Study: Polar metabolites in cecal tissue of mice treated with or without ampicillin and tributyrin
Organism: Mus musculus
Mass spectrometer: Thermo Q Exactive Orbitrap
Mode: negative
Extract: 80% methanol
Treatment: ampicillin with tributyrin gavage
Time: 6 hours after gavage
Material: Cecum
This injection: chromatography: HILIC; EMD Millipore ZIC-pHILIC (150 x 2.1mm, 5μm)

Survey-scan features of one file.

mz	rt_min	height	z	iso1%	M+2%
108.057	5.57	2.0e5	-	-	-
163.063	5.57	1.9e5	-	-	-
95.025	5.57	1.9e5	-	-	-
123.056	5.57	1.8e5	-	-	-
90.010	5.57	1.8e5	-	-	-
186.078	5.57	1.5e5	-	-	-
247.072	5.57	1.4e5	2	41	-
172.063	5.57	1.3e5	-	-	-
116.026	5.57	1.2e5	-	-	-
98.036	5.57	1.2e5	-	-	-
104.026	5.57	1.2e5	-	-	-
180.016	5.57	1.1e5	-	-	-
67.030	5.57	1.0e5	-	-	-
149.047	5.57	9.9e4	-	-	-
144.057	5.57	9.7e4	-	-	-
97.041	5.57	9.6e4	-	-	-
177.078	5.57	9.6e4	-	-	-
94.041	5.57	9.5e4	-	-	-
146.072	5.57	9.4e4	-	-	-
162.067	5.57	8.8e4	-	-	-
234.566	5.57	8.1e4	-	-	-
94.005	5.57	7.8e4	-	-	-
198.079	5.57	7.5e4	-	-	-
213.089	5.57	7.4e4	-	-	-
189.078	5.57	6.4e4	-	-	-
190.074	5.57	5.9e4	-	-	-
351.018	5.57	5.6e4	-	-	-
80.026	5.57	5.3e4	-	-	-
84.020	5.57	5.2e4	-	-	-
89.015	5.57	5.2e4	-	-	-
123.068	5.57	5.1e4	-	-	-
133.041	5.57	5.0e4	-	-	-
148.063	5.57	4.8e4	-	-	-
164.047	5.57	4.8e4	-	-	-
117.021	5.57	4.7e4	-	-	-
160.052	5.57	4.5e4	-	-	-
200.094	5.57	3.9e4	-	-	-
517.229	5.57	2.7e5	-	-	-
469.137	5.57	1.2e5	-	-	-
827.564	5.57	9.5e4	-	-	-
